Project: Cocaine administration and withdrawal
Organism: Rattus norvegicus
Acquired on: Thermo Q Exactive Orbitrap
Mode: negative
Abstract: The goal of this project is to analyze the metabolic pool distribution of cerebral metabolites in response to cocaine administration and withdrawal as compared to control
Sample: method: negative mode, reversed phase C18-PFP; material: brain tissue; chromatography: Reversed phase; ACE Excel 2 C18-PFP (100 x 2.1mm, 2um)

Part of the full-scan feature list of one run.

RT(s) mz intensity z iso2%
117 293.1 2.9e4 1 -
117 314.2 1.4e4 - -
117 691.2 1.4e4 1 22
117 563.2 1.2e4 1 29
117 326.2 1.0e4 - -
117 192.1 9.9e3 - -
117 308.2 8.3e3 - -
117 524.3 8.1e3 - -
117 337.1 8.0e3 - -
117 375.2 7.4e3 - -
117 325.2 7.3e3 - -
117 826.7 6.3e3 - -
117 406.1 6.1e3 - -
117 497.3 5.7e3 - -
117 147.1 2.3e4 1 -
117 518.4 1.2e4 - -
117 328.2 7.8e3 - -
117 272.1 7.1e3 - -
117 556.3 6.5e3 - -
117 418.2 6.2e3 - -
117 598.6 5.8e3 1 -
118 516.2 3.4e4 1 -
118 335.2 2.2e4 1 -
118 351.2 2.0e4 - -
118 536.1 1.6e4 1 17
118 355.2 9.7e3 - -
118 389.2 8.5e3 - -
118 349.2 8.5e3 - -
118 339.1 7.7e3 - -
118 676.2 7.6e3 1 -
118 284.2 6.9e3 - -
118 301.2 6.5e3 - -
118 605.3 6.4e3 - -
118 712.2 6.2e3 - -
118 720.1 6.1e3 - -
118 205.2 6.0e3 - -
118 358.1 2.8e4 1 -
118 258.2 1.5e4 - -
118 459.2 9.2e3 - -
118 535.5 8.3e3 - -
118 264.1 8.1e3 1 -
118 606.2 7.4e3 - -
118 388.2 7.1e3 - -
118 387.1 6.9e3 - -
118 279.2 6.0e3 - -
118 201.1 5.9e3 - -
119 489.0 1.8e4 1 16
119 178.1 1.2e4 - -
119 431.2 1.0e4 - -
119 285.1 7.8e3 1 -
119 430.2 7.7e3 - -
119 453.2 5.9e3 - -
119 361.1 5.8e3 - -
119 525.2 5.4e3 - -
120 134.0 3.0e4 - -
120 304.1 1.5e4 - -
120 555.2 7.6e3 - -
120 306.2 6.2e3 - -
120 745.1 6.1e3 - -
120 278.1 5.4e3 - -
120 283.2 1.1e4 - -
120 300.2 8.0e3 - -
120 775.3 7.8e3 1 -
120 842.3 7.1e3 - -
121 194.1 2.4e4 - -
121 680.3 1.4e4 - -
121 694.4 1.2e4 - -
121 695.0 1.0e4 - -
121 267.2 9.2e3 - -
121 477.3 8.8e3 - -
122 251.2 1.9e4 1 -
122 592.1 1.0e4 1 -
122 725.5 5.8e3 - -
122 590.2 1.2e4 - -
122 591.4 7.5e3 - -
122 331.1 6.2e3 - -
123 416.1 3.7e4 1 -
123 313.1 2.5e4 - -
123 178.1 1.4e4 - -
123 728.6 8.1e3 - -
123 312.2 5.6e3 - -
124 810.2 1.7e4 1 -
124 311.1 1.2e4 - -
124 425.2 1.0e4 - -
124 175.1 1.0e4 - -
124 174.0 9.4e3 - -
124 406.2 8.4e3 - -
124 173.0 2.3e4 - -
124 411.2 2.0e4 1 -
124 754.0 1.9e4 - -
124 179.1 1.8e4 - -
124 438.1 1.1e4 - -
124 930.0 1.1e4 1 -
124 135.0 1.0e4 - -
124 430.2 9.3e3 - -
124 728.3 9.0e3 1 28
124 116.1 7.8e3 - -
124 755.2 1.6e4 1 -
124 776.3 1.4e4 - -
124 616.1 8.9e3 - -
